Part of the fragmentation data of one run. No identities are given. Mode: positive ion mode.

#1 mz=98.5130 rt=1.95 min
Ion m/z        Abundance %
96.994         4
96.009         20
88.024         7
88.007         11
87.005         100
77.999         39

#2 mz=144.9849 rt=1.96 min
Ion m/z        Abundance %
144.982        29
131.961        48
122.019        6
121.967        100
117.982        6

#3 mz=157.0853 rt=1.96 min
Ion m/z        Abundance %
157.083        69
152.993        6
146.033        6
135.948        4
134.988        12
133.954        6
130.016        5
126.955        5
125.002        48
116.976        86
116.906        5
106.992        100
95.976         5
88.981         5

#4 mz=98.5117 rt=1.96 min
Ion m/z        Abundance %
97.010         17
96.010         44
90.946         14
88.005         14
87.004         100
86.007         5
77.999         39
77.002         4

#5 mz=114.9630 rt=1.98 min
Ion m/z        Abundance %
114.966        20
113.037        12
108.956        7
101.945        9
100.943        88
90.947         100
90.881         7
87.075         11

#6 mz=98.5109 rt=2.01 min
Ion m/z        Abundance %
97.007         5
96.012         22
88.005         4
87.004         100
86.005         4
84.000         7
82.993         5
77.999         15
77.949         4

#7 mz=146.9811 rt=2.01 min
Ion m/z        Abundance %
146.979        36
144.921        5
137.984        5
136.952        15
134.969        5
134.010        7
133.983        8
133.960        69
129.997        4
128.937        7
124.968        4
123.965        100
121.943        5
119.975        7
118.944        8
118.087        7
103.053        6
74.951         7

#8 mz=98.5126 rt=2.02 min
Ion m/z        Abundance %
96.009         37
90.946         5
89.002         5
87.005         100
86.007         10
83.998         5
77.999         37

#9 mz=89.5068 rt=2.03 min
Ion m/z        Abundance %
88.003         7
87.004         100
86.006         9
82.996         14
77.999         25
77.001         6

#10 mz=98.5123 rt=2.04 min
Ion m/z        Abundance %
97.011         16
96.009         31
90.009         6
88.004         7
87.042         10
87.004         100
86.974         5
83.998         6
82.996         20
78.996         13
77.998         30

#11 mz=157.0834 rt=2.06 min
Ion m/z        Abundance %
157.085        98
153.000        14
147.073        8
145.942        5
139.111        5
137.963        6
134.986        14
128.953        10
125.002        71
116.976        83
114.972        10
112.976        6
108.996        6
106.991        100
102.012        6
91.006         6
90.950         6
78.996         6

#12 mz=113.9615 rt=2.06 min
Ion m/z        Abundance %
113.964        100
106.877        3
100.943        20
95.000         2
90.995         2
90.947         36

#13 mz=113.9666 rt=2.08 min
Ion m/z        Abundance %
113.963        100
108.958        4
100.944        24
91.949         2
90.948         34

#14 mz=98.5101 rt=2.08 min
Ion m/z        Abundance %
97.010         11
87.005         100
86.007         18
84.950         8
77.998         60
77.002         10

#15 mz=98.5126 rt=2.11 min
Ion m/z        Abundance %
97.009         6
96.011         35
95.997         6
87.003         100
86.971         7
86.010         9
77.999         21
74.951         5

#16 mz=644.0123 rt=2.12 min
Ion m/z        Abundance %
644.009        100
641.257        8
641.002        30
619.959        10
603.175        7
602.008        19
598.217        13
574.310        7
570.886        9
535.287        10
533.010        7
498.401        7
436.200        9
404.866        8
373.964        7
346.782        10
290.170        8
120.078        9

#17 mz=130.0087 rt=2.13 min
Ion m/z        Abundance %
130.009        100
121.963        7
118.968        6
118.941        7
116.988        8
114.022        8
112.042        6
107.942        7
106.988        11
102.009        13
97.008         8
96.992         7
88.979         13
88.949         6
86.017         8
78.996         19

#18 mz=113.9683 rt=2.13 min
Ion m/z        Abundance %
108.959        12
101.942        6
100.944        44
98.025         10
94.995         6
91.949         7
90.947         100

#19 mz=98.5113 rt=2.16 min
Ion m/z        Abundance %
96.010         14
90.948         11
87.004         100
86.023         9
78.002         13

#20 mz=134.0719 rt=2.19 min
Ion m/z        Abundance %
134.071        100
132.097        4
125.985        6
124.993        6
123.964        38
122.969        5
116.003        4
115.966        8
114.038        7
113.963        5
111.039        5
106.994        6
97.966         4
92.901         13
87.100         6
74.934         5

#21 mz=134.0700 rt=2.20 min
Ion m/z        Abundance %
134.071        100
125.938        4
123.963        37
112.043        5
110.907        4
106.993        13
106.069        11
97.009         4
96.950         6
90.900         4
89.060         10
89.019         7
87.100         5
78.998         5

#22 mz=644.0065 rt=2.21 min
Ion m/z        Abundance %
644.006        100
641.507        15
641.007        55
623.056        12
622.734        9
613.362        7
602.023        31
599.959        8
598.079        10
567.328        10
553.231        7
522.667        7
513.487        7
455.979        7
373.965        8
353.958        8
332.000        8
311.752        7

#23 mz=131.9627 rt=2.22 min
Ion m/z        Abundance %
131.962        40
122.021        8
121.965        100
121.945        11
118.981        19
118.962        9
114.951        5
113.964        8
108.987        7
108.902        6
104.008        11
91.941         5
90.976         8
90.951         6
88.014         16
86.097         35

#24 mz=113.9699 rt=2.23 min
Ion m/z        Abundance %
108.959        16
100.943        81
90.998         5
90.947         100
81.067         4

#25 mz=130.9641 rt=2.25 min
Ion m/z        Abundance %
124.976        11
121.966        100
120.906        12
113.961        33
111.019        13
108.009        13
106.988        20
104.011        10
97.009         15
90.903         26
88.980         21
88.011         18
87.006         11
86.097         21
86.022         10
80.993         10
78.997         39
77.997         16

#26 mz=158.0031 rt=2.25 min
Ion m/z        Abundance %
158.002        62
146.959        6
138.957        7
135.948        10
134.987        12
133.956        6
128.950        23
125.001        52
124.960        4
117.934        7
117.040        4
116.976        89
114.968        5
106.992        100
97.008         12
78.995         9

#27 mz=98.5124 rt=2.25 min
Ion m/z        Abundance %
96.010         21
87.004         100
86.005         15
82.997         14
79.003         5
77.999         60
74.953         5

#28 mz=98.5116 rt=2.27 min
Ion m/z        Abundance %
96.009         35
87.004         100
85.949         5
78.007         9

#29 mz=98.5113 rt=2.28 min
Ion m/z        Abundance %
96.010         24
90.991         8
88.036         8
87.004         100
82.995         4
81.070         8
78.999         9
77.999         44

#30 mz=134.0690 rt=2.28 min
Ion m/z        Abundance %
134.071        100
130.070        6
123.964        21
121.053        7
120.028        6
106.066        9
101.943        7
100.944        4
89.060         5

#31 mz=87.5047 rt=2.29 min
Ion m/z        Abundance %
82.997         15
79.000         17
78.000         100

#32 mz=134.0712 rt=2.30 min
Ion m/z        Abundance %
134.071        100
123.964        21
116.985        6
108.918        7
98.965         5
92.897         5
90.902         10
86.095         11
78.998         6

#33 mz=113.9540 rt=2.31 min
Ion m/z        Abundance %
108.959        19
101.010        7
100.942        73
90.947         100
90.915         4
89.999         5

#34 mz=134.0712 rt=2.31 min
Ion m/z        Abundance %
134.071        100
123.964        37
116.931        4
113.966        5
92.900         7
89.059         5
77.037         6

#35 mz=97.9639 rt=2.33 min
Ion m/z        Abundance %
96.009         23
92.956         6
88.002         6
87.004         100
82.999         11
79.951         6
78.000         21
76.001         7

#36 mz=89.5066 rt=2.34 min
Ion m/z        Abundance %
87.004         100
82.997         7
77.998         41

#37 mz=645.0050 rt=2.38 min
Ion m/z        Abundance %
645.010        100
642.017        96
641.757        51
640.500        47
578.413        55
577.662        49
574.680        51
564.656        47
563.623        65
562.008        51
537.970        82
503.009        53
492.336        43
418.855        39
314.967        51
298.854        67
289.883        41
203.012        49

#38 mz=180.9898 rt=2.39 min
Ion m/z        Abundance %
179.125        8
170.038        10
159.970        75
157.972        9
153.959        12
152.950        10
150.962        14
149.026        13
141.958        92
139.964        60
128.938        18
122.056        8
118.946        8
117.942        8
113.960        25
97.968         100
95.972         31
87.943         7

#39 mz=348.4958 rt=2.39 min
Ion m/z        Abundance %
342.089        62
328.656        68
324.881        53
311.375        85
309.079        55
308.866        51
306.873        72
294.913        53
288.860        92
280.153        100
267.984        81
247.930        51
245.942        57
219.928        70
192.991        60
187.044        57
159.971        66
100.121        55

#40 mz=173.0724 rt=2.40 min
Ion m/z        Abundance %
173.070        20
168.951        7
167.953        20
155.981        7
154.934        7
150.015        37
149.939        11
146.067        9
132.002        32
131.929        100
130.965        7
115.035        8
114.953        7
113.940        12
108.915        7
95.973         7
90.904         6
84.958         23

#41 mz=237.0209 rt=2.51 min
Ion m/z        Abundance %
237.019        100
226.922        8
223.996        25
214.006        34
211.008        11
209.015        27
197.991        17
196.992        8
196.921        8
195.991        41
195.911        9
194.910        8
192.888        9
187.000        10
185.996        94
177.089        9
127.107        9
104.046        9

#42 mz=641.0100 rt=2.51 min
Ion m/z        Abundance %
641.001        100
622.003        19
620.214        16
612.445        16
602.024        45
601.982        34
582.010        40
560.786        21
553.808        25
551.443        15
550.380        20
524.784        16
508.870        19
497.077        17
333.369        16
331.369        20
324.822        20
167.999        15

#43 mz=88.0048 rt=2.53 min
Ion m/z        Abundance %
86.008         31
82.997         37
77.998         58
77.002         100

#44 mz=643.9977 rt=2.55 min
Ion m/z        Abundance %
641.648        49
641.014        54
603.031        67
602.024        100
586.352        40
538.018        34
495.402        54
475.267        51
443.409        48
439.819        51
432.512        52
334.987        33
314.859        48
288.119        33
274.936        34
259.880        36
204.972        42
184.967        33

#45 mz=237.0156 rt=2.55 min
Ion m/z        Abundance %
231.934        17
216.001        38
214.000        34
213.927        29
210.983        9
210.910        11
209.010        38
195.998        38
187.992        14
186.999        10
185.997        100
183.981        18
178.925        10
169.955        12
156.888        11
154.047        10
134.898        11
121.964        12

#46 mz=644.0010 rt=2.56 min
Ion m/z        Abundance %
644.010        100
641.503        9
641.012        17
596.759        6
582.016        8
553.721        7
539.993        6
528.811        6
520.945        10
449.299        11
430.761        8
428.708        7
392.984        6
367.103        7
324.816        6
266.931        9
169.138        10
151.937        6

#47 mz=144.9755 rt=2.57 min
Ion m/z        Abundance %
131.961        58
121.965        100

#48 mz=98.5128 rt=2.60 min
Ion m/z        Abundance %
97.004         4
96.010         24
95.010         8
88.008         6
87.004         100
86.006         4
82.998         23
82.001         7
77.999         35

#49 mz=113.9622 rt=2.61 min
Ion m/z        Abundance %
113.964        100
108.957        3
100.944        26
90.947         33
90.001         2
83.060         3

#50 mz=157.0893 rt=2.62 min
Ion m/z        Abundance %
157.086        28
153.956        4
152.999        13
143.015        4
137.987        5
133.095        5
129.101        8
128.950        7
125.003        29
117.015        7
116.975        51
115.963        6
111.967        8
106.992        100
101.940        6
91.951         4

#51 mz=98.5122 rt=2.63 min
Ion m/z        Abundance %
97.003         5
96.009         20
90.947         6
89.001         8
88.004         8
87.004         100
86.008         5
83.997         4
82.996         4
77.998         24

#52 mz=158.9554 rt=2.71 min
Ion m/z        Abundance %
153.958        8
145.942        7
141.956        9
138.960        8
135.944        24
131.976        12
128.951        26
125.991        8
125.002        51
117.977        9
117.960        6
116.975        27
116.956        6
115.979        6
114.969        10
113.967        14
106.992        100
97.967         16

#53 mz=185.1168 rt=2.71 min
Ion m/z        Abundance %
185.116        100
163.941        21
160.969        23
145.951        9
145.930        14
143.960        41
142.960        20
141.959        21
127.976        45
126.964        9
119.961        9
117.982        12
114.975        9
113.963        35
100.969        9
99.973         8
98.967         15
84.956         8

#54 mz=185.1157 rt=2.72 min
Ion m/z        Abundance %
185.114        100
161.970        11
160.976        31
159.975        8
156.970        9
142.960        18
141.959        17
129.971        12
127.974        16
119.977        9
116.966        11
116.946        12
113.962        9
101.978        9
98.967         13
97.968         26
91.945         8
81.060         8

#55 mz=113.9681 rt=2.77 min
Ion m/z        Abundance %
111.969        4
108.958        12
100.943        58
91.948         6
91.006         7
90.947         100
80.994         6

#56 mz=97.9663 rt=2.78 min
Ion m/z        Abundance %
97.965         12
96.008         15
87.004         100
86.008         11
83.993         8
77.998         10

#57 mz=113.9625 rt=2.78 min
Ion m/z        Abundance %
113.963        100
108.960        4
105.880        2
103.005        2
100.944        21
91.946         3
90.948         46
83.058         3

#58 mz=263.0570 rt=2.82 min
Ion m/z        Abundance %
263.060        26
261.129        17
237.065        9
236.069        20
235.065        100
219.094        11
218.054        21
217.053        70
189.021        19
179.001        20
173.024        27
171.010        12
147.007        21
143.995        9
132.959        12
129.000        13
116.964        15
100.965        11

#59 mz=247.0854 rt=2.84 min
Ion m/z        Abundance %
247.086        100
242.108        9
237.098        11
226.908        9
225.114        8
219.092        53
218.872        8
206.909        8
194.041        8
193.079        13
175.063        33
168.057        8
160.867        11
158.988        9
157.056        15
149.045        10
121.955        11
113.009        8

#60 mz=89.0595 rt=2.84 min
Ion m/z        Abundance %
87.004         100
82.995         7
77.998         30

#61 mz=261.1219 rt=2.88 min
Ion m/z        Abundance %
239.856        5
236.950        5
236.030        5
235.063        100
233.075        8
219.942        5
218.995        4
217.048        24
215.056        6
212.153        5
191.038        14
182.108        5
174.004        7
171.015        8
160.989        7
128.998        5
90.949         7
86.950         4

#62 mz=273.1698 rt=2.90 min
Ion m/z        Abundance %
273.166        100
271.147        7
254.840        7
253.920        6
232.822        10
231.078        6
230.174        6
229.042        8
223.008        6
212.876        10
203.980        7
196.029        5
182.958        7
156.894        12
142.067        5
139.115        9
128.052        8
126.958        6

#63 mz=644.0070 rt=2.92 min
Ion m/z        Abundance %
644.009        100
641.001        57
603.019        13
602.030        11
568.289        11
527.154        9
484.815        9
476.927        11
470.968        9
333.712        11
330.879        9
327.970        12
304.918        13
265.019        13
230.864        11
229.918        10
182.106        12
179.036        10

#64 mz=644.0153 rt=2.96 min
Ion m/z        Abundance %
644.011        100
641.501        27
640.994        31
640.376        12
602.018        20
581.897        11
575.380        9
550.765        18
549.162        9
517.281        9
493.865        12
460.662        10
456.447        12
411.842        13
408.797        9
247.972        10
243.816        10
217.046        10

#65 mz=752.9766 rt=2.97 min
Ion m/z        Abundance %
732.943        22
731.925        21
729.934        100
711.916        27
711.849        11
688.382        12
642.542        11
622.019        21
581.987        14
501.940        11
500.002        12
477.990        14
470.861        10
416.943        11
351.955        11
338.972        10
295.960        11
281.222        10

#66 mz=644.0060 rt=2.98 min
Ion m/z        Abundance %
644.011        100
641.491        10
622.027        13
602.026        52
595.271        9
582.004        9
557.241        9
511.917        9
503.832        12
460.455        9
456.838        10
456.003        11
445.244        9
424.699        9
417.026        9
327.000        9
302.852        9
157.050        11

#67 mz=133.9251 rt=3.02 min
Ion m/z        Abundance %
131.960        12
124.953        6
123.963        100
105.953        10
97.993         9
89.061         9
87.098         9
79.055         12

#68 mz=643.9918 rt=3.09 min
Ion m/z        Abundance %
638.757        37
602.033        100
573.842        32
565.204        32
549.908        58
536.139        37
528.936        38
518.015        31
488.340        52
460.974        35
458.190        39
412.876        70
342.830        31
330.969        31
303.034        38
272.802        39
202.891        31
176.911        44

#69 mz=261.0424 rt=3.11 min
Ion m/z        Abundance %
245.071        48
237.999        40
235.058        40
232.035        100
227.964        60
226.168        42
219.053        38
206.918        43
189.022        37
176.034        54
171.104        49
163.981        49
155.017        38
147.016        57
143.020        62
139.959        42
96.088         48
86.950         38

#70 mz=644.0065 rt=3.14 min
Ion m/z        Abundance %
644.009        100
642.009        14
641.487        8
641.003        23
617.971        7
604.671        7
602.017        10
558.018        11
545.693        9
510.960        7
435.975        9
420.957        9
412.737        8
366.765        8
338.286        8
328.955        8
282.141        9
273.957        8

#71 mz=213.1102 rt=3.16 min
Ion m/z        Abundance %
213.111        100
207.003        9
193.105        12
190.013        9
180.012        8
179.015        8
172.957        18
168.003        6
167.023        15
158.030        8
149.939        7
143.951        7
132.932        9
131.929        42
125.983        14
122.074        8
108.913        9
84.964         11

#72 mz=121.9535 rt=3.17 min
Ion m/z        Abundance %
117.958        7
113.964        100
111.970        10
109.943        8
100.945        5
99.948         43
90.947         13
79.940         4

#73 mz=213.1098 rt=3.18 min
Ion m/z        Abundance %
213.112        100
195.127        14
186.048        9
184.961        9
181.037        7
172.959        13
165.962        8
163.999        13
155.006        12
149.942        19
147.021        8
143.998        16
131.929        35
129.935        8
125.989        12
113.959        11
110.100        11
84.961         29

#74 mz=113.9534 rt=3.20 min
Ion m/z        Abundance %
112.014        5
108.957        6
104.025        5
102.010        8
100.942        100
93.957         4
91.948         5
91.004         9
90.947         99
83.017         6

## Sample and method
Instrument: maXis
Study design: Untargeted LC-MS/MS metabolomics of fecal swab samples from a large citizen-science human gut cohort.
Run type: blank
Data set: AmericanGut3K dataset
Keywords: Fecal
